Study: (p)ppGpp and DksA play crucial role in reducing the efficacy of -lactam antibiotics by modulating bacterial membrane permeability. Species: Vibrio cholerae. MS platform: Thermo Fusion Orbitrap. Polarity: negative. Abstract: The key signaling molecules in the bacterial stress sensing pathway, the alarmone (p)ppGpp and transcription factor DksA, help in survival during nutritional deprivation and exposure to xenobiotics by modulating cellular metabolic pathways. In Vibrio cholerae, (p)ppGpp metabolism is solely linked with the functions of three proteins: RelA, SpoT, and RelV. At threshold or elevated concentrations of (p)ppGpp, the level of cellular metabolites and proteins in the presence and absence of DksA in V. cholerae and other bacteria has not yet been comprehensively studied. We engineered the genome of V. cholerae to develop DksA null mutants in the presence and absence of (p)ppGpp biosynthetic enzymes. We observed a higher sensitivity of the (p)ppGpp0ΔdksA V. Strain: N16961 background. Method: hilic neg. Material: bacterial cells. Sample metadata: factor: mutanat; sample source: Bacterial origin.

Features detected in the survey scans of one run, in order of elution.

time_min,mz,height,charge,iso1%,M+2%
6.90,799.169,1.3e4,-,-,-
6.90,412.883,1.3e4,-,-,-
6.90,180.840,9.9e3,-,-,-
6.90,117.056,8.7e3,-,-,-
6.90,921.190,6.9e3,-,-,-
6.90,167.983,6.4e3,-,-,-
6.90,171.874,5.8e3,-,-,-
6.93,83.025,2.3e4,-,-,-
6.93,227.044,2.1e4,-,-,-
6.93,167.877,1.8e4,-,-,-
6.93,106.041,1.6e4,-,-,-
6.93,185.118,1.3e4,-,-,-
6.93,256.882,8.1e3,-,-,-
6.93,185.155,6.8e3,-,-,-
6.93,92.025,6.5e3,-,-,-
6.93,330.815,6.5e3,-,-,-
6.93,524.772,5.9e3,-,-,-
6.93,173.118,5.1e3,-,-,-
6.96,254.885,1.7e4,-,-,-
6.96,109.041,1.2e4,-,-,-
6.96,584.792,7.8e3,-,-,-
6.96,488.813,6.4e3,-,-,-
6.96,434.865,6.4e3,-,-,-
6.96,270.916,6.2e3,-,-,-
6.96,159.102,6.1e3,-,-,-
6.96,418.326,5.9e3,-,-,-
6.96,123.009,5.4e3,-,-,-
6.96,171.066,5.3e3,-,-,-
6.96,387.275,5.2e3,-,-,-
6.96,344.849,4.9e3,-,-,-
6.99,118.969,2.6e4,-,-,-
6.99,99.006,2.2e4,-,-,-
6.99,236.919,1.4e4,-,-,-
6.99,246.814,1.1e4,-,-,-
6.99,172.958,9.4e3,-,-,-
6.99,548.816,8.3e3,-,-,-
6.99,428.792,8.3e3,-,-,-
6.99,262.846,8.0e3,-,-,-
6.99,199.134,7.8e3,-,-,-
6.99,368.893,7.8e3,-,-,-
6.99,375.249,6.5e3,-,-,-
6.99,264.843,5.6e3,-,-,-
6.99,682.769,5.5e3,-,-,-
6.99,578.720,5.3e3,-,-,-
7.02,278.929,2.3e4,-,-,-
7.02,247.049,1.4e4,-,-,-
7.02,134.926,1.3e4,-,-,-
7.02,178.840,1.1e4,-,-,-
7.02,334.896,9.2e3,-,-,-
7.02,600.767,9.1e3,-,-,-
7.02,124.040,9.0e3,-,-,-
7.02,346.789,8.8e3,-,-,-
7.02,408.828,8.0e3,-,-,-
7.02,272.838,6.6e3,-,-,-
7.02,110.025,6.1e3,-,-,-
7.02,466.870,5.6e3,-,-,-
7.02,183.103,5.5e3,-,-,-
7.02,108.021,5.4e3,-,-,-
7.02,362.820,5.2e3,-,-,-
7.02,155.071,5.1e3,-,-,-
7.02,318.864,4.9e3,-,-,-
7.05,270.859,3.6e4,-,-,-
7.05,334.838,2.4e4,-,-,-
7.05,160.949,2.1e4,-,-,-
7.05,370.833,2.0e4,-,-,-
7.05,326.825,1.6e4,-,-,-
7.05,272.856,1.5e4,-,-,-
7.05,424.802,1.3e4,-,-,-
7.05,468.810,1.1e4,-,-,-
7.05,228.848,1.0e4,-,-,-
7.05,370.815,1.0e4,-,-,-
7.05,336.837,8.0e3,-,-,-
7.05,328.823,6.9e3,-,-,-
7.05,372.813,6.5e3,-,-,-
7.05,408.771,6.4e3,-,-,-
7.05,372.831,5.8e3,-,-,-
7.08,296.882,3.6e4,-,-,-
7.08,394.860,3.6e4,-,-,-
7.08,236.861,2.1e4,-,-,-
7.08,432.815,1.9e4,-,-,-
7.08,116.959,1.8e4,-,-,-
7.08,530.792,1.7e4,-,-,-
7.08,254.891,1.5e4,-,-,-
7.08,628.769,1.2e4,-,-,-
7.08,352.868,1.0e4,-,-,-
7.08,336.854,1.0e4,-,-,-
7.08,434.813,9.0e3,-,-,-
7.08,396.858,8.4e3,-,-,-
7.08,298.881,7.0e3,-,-,-
7.08,576.798,5.8e3,-,-,-
7.11,350.870,4.3e4,-,-,-
7.11,134.047,3.5e4,-,-,-
7.11,157.015,3.4e4,-,-,-
7.11,157.012,2.1e4,-,-,-
7.11,288.887,1.5e4,-,-,-
7.11,370.851,7.0e3,-,-,-
7.14,476.842,5.2e4,-,-,-
7.14,157.014,4.7e4,2,31,-
7.14,384.867,3.4e4,-,-,-
7.14,157.010,2.9e4,-,-,-
7.14,448.847,2.8e4,-,-,-
7.14,492.837,2.5e4,-,-,-
7.14,156.970,2.1e4,-,-,-
7.14,118.931,1.8e4,-,-,-
7.14,658.780,1.1e4,-,-,-
7.14,282.903,9.3e3,-,-,-
7.14,353.210,7.1e3,-,-,-
7.14,156.963,6.4e3,-,-,-
7.14,788.747,6.0e3,-,-,-
7.14,550.774,5.7e3,-,-,-
7.14,160.968,5.4e3,-,-,-
7.14,97.977,5.0e3,-,-,-
7.17,786.787,5.4e4,-,-,-
7.17,134.943,5.3e4,-,-,-
7.17,114.980,5.2e4,-,-,-
7.17,324.914,5.0e4,-,-,-
7.17,356.941,4.0e4,-,-,-
7.17,770.773,4.0e4,-,-,-
7.17,494.871,3.9e4,-,-,-
7.17,426.878,3.6e4,-,-,-
7.17,139.975,3.4e4,-,-,-
7.17,744.854,3.2e4,-,-,-
7.17,330.898,3.2e4,-,-,-
7.17,674.794,3.2e4,-,-,-
7.17,536.881,3.1e4,-,-,-
7.17,650.854,3.0e4,-,-,-
7.17,354.925,3.0e4,-,-,-
7.17,286.890,3.0e4,-,-,-
7.17,552.876,3.0e4,-,-,-
7.17,454.918,2.7e4,-,-,-
7.17,590.814,2.6e4,-,-,-
7.17,482.844,2.6e4,-,-,-
7.17,786.768,2.5e4,-,-,-
7.17,576.817,2.5e4,-,-,-
7.17,688.791,2.4e4,-,-,-
7.17,412.908,2.3e4,-,-,-
7.17,644.801,2.3e4,-,-,-
7.17,386.865,2.2e4,-,-,-
7.17,662.767,2.0e4,-,-,-
7.17,634.841,1.9e4,-,-,-
7.17,454.900,1.9e4,-,-,-
7.17,590.850,1.9e4,-,-,-
7.17,428.875,1.9e4,-,-,-
7.17,546.824,1.8e4,-,-,-
7.17,380.863,1.7e4,-,-,-
7.17,690.789,1.7e4,-,-,-
7.17,478.840,1.7e4,-,-,-
7.17,772.772,1.7e4,-,-,-
7.17,510.884,1.6e4,-,-,-
7.17,664.765,1.5e4,-,-,-
7.17,484.842,1.5e4,-,-,-
7.17,187.001,1.5e4,-,-,-
7.17,380.880,1.5e4,-,-,-
7.17,566.787,1.5e4,-,-,-
7.17,536.863,1.4e4,-,-,-
7.17,230.924,1.4e4,-,-,-
7.17,314.931,1.4e4,-,-,-
7.17,212.957,1.4e4,-,-,-
7.17,526.834,1.3e4,-,-,-
7.17,690.807,1.3e4,-,-,-
7.17,788.766,1.3e4,-,-,-
7.17,143.970,1.2e4,-,-,-
7.17,438.886,1.2e4,-,-,-
7.17,256.947,1.2e4,-,-,-
7.17,592.812,1.1e4,-,-,-
7.17,282.886,1.1e4,-,-,-
7.17,726.746,1.1e4,-,-,-
7.17,560.803,1.1e4,-,-,-
7.17,624.811,1.1e4,-,-,-
7.17,144.954,1.0e4,-,-,-
7.17,264.961,1.0e4,-,-,-
7.17,824.724,1.0e4,-,-,-
7.17,494.854,9.8e3,-,-,-
7.17,396.877,9.4e3,-,-,-
7.17,478.857,9.3e3,-,-,-
7.17,760.744,8.4e3,-,-,-
7.17,528.832,8.1e3,-,-,-
7.17,120.928,6.8e3,-,-,-
7.17,626.809,6.6e3,-,-,-
7.17,412.862,6.4e3,-,-,-
7.17,582.819,5.9e3,-,-,-
7.17,532.808,5.7e3,-,-,-
7.17,167.071,5.6e3,-,-,-
7.17,676.792,5.1e3,-,-,-
7.20,280.888,5.5e4,-,-,-
7.20,156.972,3.4e4,-,-,-
7.20,157.008,2.8e4,-,-,-
7.20,564.790,2.3e4,-,-,-
7.20,532.926,1.9e4,-,-,-
7.20,156.469,1.8e4,-,-,-
7.20,314.885,1.4e4,-,-,-
7.20,548.822,1.1e4,-,-,-
7.20,157.107,1.1e4,-,-,-
7.20,352.213,6.6e3,-,-,-
7.23,434.948,5.4e4,-,-,-
7.23,490.915,5.4e4,-,-,-
7.23,322.955,3.2e4,-,-,-
7.23,670.837,2.5e4,-,-,-
7.23,420.933,1.3e4,-,-,-
7.26,224.978,3.5e4,-,-,-
